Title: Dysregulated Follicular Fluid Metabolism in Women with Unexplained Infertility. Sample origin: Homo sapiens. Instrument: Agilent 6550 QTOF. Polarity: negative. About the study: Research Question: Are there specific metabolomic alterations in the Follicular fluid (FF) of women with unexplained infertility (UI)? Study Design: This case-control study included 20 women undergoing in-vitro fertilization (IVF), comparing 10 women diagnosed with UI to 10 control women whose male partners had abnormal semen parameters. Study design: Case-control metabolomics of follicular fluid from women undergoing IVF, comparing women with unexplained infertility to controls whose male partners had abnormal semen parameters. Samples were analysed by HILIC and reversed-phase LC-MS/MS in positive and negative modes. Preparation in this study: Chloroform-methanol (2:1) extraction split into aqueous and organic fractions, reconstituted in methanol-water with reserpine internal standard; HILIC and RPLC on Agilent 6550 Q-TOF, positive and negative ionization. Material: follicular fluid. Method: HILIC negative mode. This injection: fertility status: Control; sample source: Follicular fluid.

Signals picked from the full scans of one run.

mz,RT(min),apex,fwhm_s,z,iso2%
146.9631,21.52,3.9e2,14,-,-
265.8477,21.55,1.0e3,18,-,-
134.0180,21.55,4.8e2,21,-,-
121.0295,21.55,3.6e2,44,-,-
362.0509,21.55,3.1e2,12,-,-
115.0029,21.60,8.8e2,14,-,-
208.9144,21.60,4.2e2,10,-,-
180.8615,21.60,3.5e2,6,-,-
168.9479,21.61,6.0e2,36,-,-
183.9118,21.61,5.9e2,24,-,-
247.8517,21.61,5.4e2,4,-,-
154.9732,21.61,5.3e2,28,-,-
317.8266,21.61,4.4e2,23,-,-
230.8435,21.63,7.5e2,14,-,-
723.0188,21.63,3.6e2,14,-,-
281.8520,21.65,5.3e2,18,-,-
182.9539,21.65,3.5e2,23,-,-
311.8822,21.66,5.4e2,45,-,-
196.9438,21.66,5.0e2,14,-,-
371.9051,21.66,3.1e2,14,-,-
207.9274,21.69,9.4e2,15,-,-
196.8568,21.69,8.4e2,20,-,-
206.9733,21.69,4.9e2,13,-,-
161.8742,21.69,4.5e2,16,-,-
208.8409,21.69,3.9e2,12,-,-
150.9469,21.69,3.7e2,50,-,-
152.9758,21.71,4.5e2,16,-,-
232.8372,21.71,3.9e2,17,-,-
324.0438,21.71,3.7e2,9,-,-
316.8766,21.71,3.6e2,24,-,-
299.9526,21.71,2.9e2,9,-,-
135.9007,21.75,1.1e3,101,-,-
190.9277,21.75,4.9e2,12,-,-
171.0180,21.75,3.8e2,33,-,-
733.0866,21.75,3.2e2,14,-,-
554.1253,21.75,3.0e2,12,-,-
152.9779,21.79,7.6e2,57,-,-
114.9992,21.79,7.6e2,10,-,-
190.8564,21.79,5.0e2,36,-,-
210.9504,21.79,4.8e2,15,-,-
190.9724,21.79,3.7e2,11,-,-
100.9061,21.79,3.6e2,13,-,-
144.9024,21.79,3.4e2,18,-,-
184.9498,21.81,4.7e2,12,-,-
676.0584,21.81,4.7e2,26,-,-
256.8240,21.81,4.6e2,11,-,-
188.8926,21.81,4.5e2,14,-,-
112.9055,21.81,4.3e2,8,-,-
220.9844,21.81,3.2e2,14,-,-
230.9508,21.82,5.3e2,12,-,-
208.9154,21.82,4.9e2,4,-,-
113.0234,21.82,4.6e2,21,-,-
231.8679,21.82,4.5e2,54,-,-
201.8798,21.82,4.2e2,12,-,-
732.0980,21.82,3.6e2,15,-,-
304.0574,21.82,3.5e2,24,-,-
115.0018,21.84,9.1e2,13,-,-
217.8144,21.84,4.3e2,14,-,-
154.9727,21.86,7.4e2,12,-,-
136.9140,21.86,5.5e2,9,-,-
216.9651,21.86,4.4e2,14,-,-
272.8424,21.86,2.8e2,14,-,-
189.8699,21.89,3.2e2,13,-,-
211.0010,21.90,3.2e2,12,-,-
217.8494,21.94,1.1e3,8,-,-
415.6470,21.94,2.9e2,13,-,-
733.0961,21.98,4.2e2,13,-,-
172.8889,21.98,3.8e2,8,-,-
230.9554,22.00,6.3e2,55,-,-
181.8352,22.00,5.1e2,13,-,-
610.0663,22.00,4.5e2,4,-,-
101.9236,22.00,3.5e2,22,-,-
220.8056,22.00,3.4e2,11,-,-
261.8900,22.00,3.2e2,9,-,-
785.0185,22.00,3.0e2,14,-,-
747.0591,22.02,8.4e2,12,-,-
230.8466,22.02,7.2e2,49,-,-
158.9510,22.02,6.0e2,18,-,-
616.1392,22.02,3.2e2,14,-,-
128.8907,22.03,9.5e2,23,-,-
247.8489,22.03,5.3e2,13,-,-
196.9091,22.03,5.1e2,39,-,-
637.1113,22.03,4.6e2,13,-,-
127.0024,22.03,3.9e2,9,-,-
262.8562,22.03,3.6e2,11,-,-
180.9729,22.05,9.9e2,43,-,-
265.8447,22.05,9.7e2,17,-,-
316.0408,22.05,5.2e2,18,-,-
256.9522,22.05,4.6e2,19,-,-
694.0402,22.05,3.1e2,14,-,-
641.6107,22.05,2.9e2,11,-,-
222.8413,22.08,1.0e3,42,-,-
267.8461,22.08,5.0e2,73,-,-
116.0347,22.10,7.2e2,34,-,-
165.8413,22.10,6.0e2,17,-,-
135.9012,22.10,5.9e2,11,-,-
775.0547,22.10,4.9e2,33,-,-
235.9223,22.10,4.1e2,18,-,-
140.8674,22.10,3.7e2,25,-,-
163.0012,22.13,6.9e2,19,-,-
198.9172,22.13,6.8e2,12,-,-
198.8938,22.13,5.6e2,14,-,-
176.9318,22.13,5.0e2,13,-,-
126.8808,22.13,5.0e2,32,-,-
138.9134,22.13,4.9e2,15,-,-
258.8148,22.13,4.1e2,11,-,-
735.0085,22.13,3.6e2,6,-,-
183.9069,22.16,6.3e2,20,-,-
190.8558,22.16,6.0e2,16,-,-
160.9765,22.16,4.2e2,9,-,-
679.0820,22.16,4.1e2,7,-,-
324.0391,22.18,6.9e2,32,-,-
172.9567,22.18,5.4e2,40,-,-
317.8265,22.18,4.9e2,20,-,-
196.8956,22.18,3.6e2,14,-,-
206.9387,22.20,5.9e2,48,-,-
755.0734,22.20,4.3e2,28,-,-
262.8547,22.21,4.7e2,27,-,-
281.8489,22.21,4.2e2,18,-,-
136.9150,22.25,6.1e2,16,-,-
616.1370,22.25,4.9e2,11,-,-
182.9548,22.25,4.0e2,23,-,-
247.0419,22.29,6.7e2,69,-,-
198.8549,22.29,5.9e2,36,-,-
637.1193,22.29,5.0e2,34,-,-
247.8482,22.29,4.7e2,25,-,-
232.8356,22.29,4.3e2,23,-,-
210.9491,22.29,4.1e2,16,-,-
148.9484,22.32,4.9e2,17,-,-
784.0123,22.32,4.8e2,43,-,-
304.0594,22.32,4.3e2,13,-,-
698.0391,22.32,3.9e2,30,-,-
196.9431,22.32,3.9e2,24,-,-
169.8301,22.36,9.7e2,20,-,-
135.9010,22.36,9.0e2,22,-,-
194.9455,22.36,4.0e2,41,-,-
150.9818,22.36,3.9e2,7,-,-
101.9252,22.36,3.3e2,12,-,-
652.0888,22.38,7.8e2,28,-,-
314.8732,22.38,7.8e2,24,-,-
261.8119,22.38,6.3e2,37,-,-
228.9589,22.38,5.0e2,37,-,-
200.9200,22.38,4.0e2,11,-,-
250.8578,22.38,3.9e2,34,-,-
686.0352,22.38,3.0e2,20,-,-
190.8592,22.38,2.8e2,11,-,-
263.8476,22.39,1.1e3,23,-,-
641.1089,22.39,8.8e2,14,-,-
785.0143,22.39,5.5e2,36,-,-
189.8697,22.39,4.5e2,19,-,-
365.0513,22.39,3.5e2,13,-,-
735.0089,22.41,5.2e2,29,-,-
249.8471,22.41,4.1e2,22,-,-
150.8609,22.41,3.0e2,14,-,-
115.0011,22.43,6.9e2,34,-,-
136.9172,22.43,6.4e2,12,-,-
172.9574,22.43,4.5e2,13,-,-
164.9562,22.43,4.3e2,12,-,-
150.9469,22.43,4.2e2,32,-,-
733.0822,22.48,6.6e2,35,-,-
228.8479,22.48,6.2e2,17,-,-
138.9184,22.48,6.0e2,25,-,-
201.1008,22.48,4.9e2,16,-,-
225.8957,22.48,4.6e2,18,-,-
126.8803,22.48,4.3e2,32,-,-
317.0978,22.48,3.9e2,19,-,-
678.0586,22.51,6.3e2,18,-,-
641.1026,22.51,5.8e2,24,-,-
193.8602,22.51,4.8e2,12,-,-
323.0267,22.51,4.3e2,21,-,-
784.0059,22.51,3.5e2,12,-,-
816.1044,22.51,3.3e2,26,-,-
734.0159,22.51,2.9e2,21,-,-
609.0741,22.54,5.1e2,55,-,-
264.8535,22.54,4.7e2,11,-,-
206.8396,22.54,4.0e2,12,-,-
754.9976,22.54,3.8e2,16,-,-
678.0905,22.56,6.5e2,43,-,-
637.1068,22.56,6.0e2,21,-,-
201.8798,22.56,3.8e2,20,-,-
175.9597,22.56,3.2e2,31,-,-
714.0346,22.56,3.2e2,17,-,-
168.9482,22.58,5.6e2,12,-,-
180.8966,22.58,4.2e2,17,-,-
697.0367,22.58,4.1e2,45,-,-
770.0490,22.58,3.8e2,40,-,-
171.0180,22.58,3.3e2,15,-,-
337.8716,22.58,2.4e2,11,-,-
733.0900,22.61,6.3e2,14,-,-
156.9533,22.61,6.1e2,24,-,-
202.8030,22.61,4.9e2,32,-,-
724.0122,22.61,4.8e2,42,-,-
638.1012,22.61,2.9e2,8,-,-
312.8761,22.63,8.9e2,18,-,-
725.0139,22.63,4.9e2,33,-,-
250.8597,22.63,3.7e2,19,-,-
210.9474,22.63,3.5e2,11,-,-
180.9018,22.63,2.6e2,10,-,-
775.0643,22.67,5.2e2,10,-,-
637.1194,22.71,7.5e2,17,-,-
172.9534,22.71,5.1e2,17,-,-
163.0015,22.74,5.7e2,16,-,-
198.8542,22.76,5.9e2,8,-,-
710.1230,22.77,5.2e2,33,1,-
754.0810,22.77,4.9e2,41,-,-
715.0267,22.77,3.9e2,33,-,-
206.9389,22.77,3.5e2,12,-,-
793.0164,22.77,3.0e2,32,-,-
755.0674,22.79,4.6e2,13,-,-
701.9249,22.79,3.8e2,13,-,-
734.0244,22.79,2.9e2,12,-,-
261.8928,22.81,4.9e2,14,-,-
175.9593,22.81,3.8e2,9,-,-
313.8776,22.81,3.7e2,13,-,-
216.9258,22.82,5.2e2,8,-,-
210.9510,22.82,4.7e2,9,-,-
203.8303,22.82,4.7e2,12,-,-
230.8425,22.87,5.0e2,24,-,-
754.9949,22.87,3.9e2,10,-,-
180.8643,22.87,3.4e2,15,-,-
335.9276,22.90,1.1e3,44,-,-
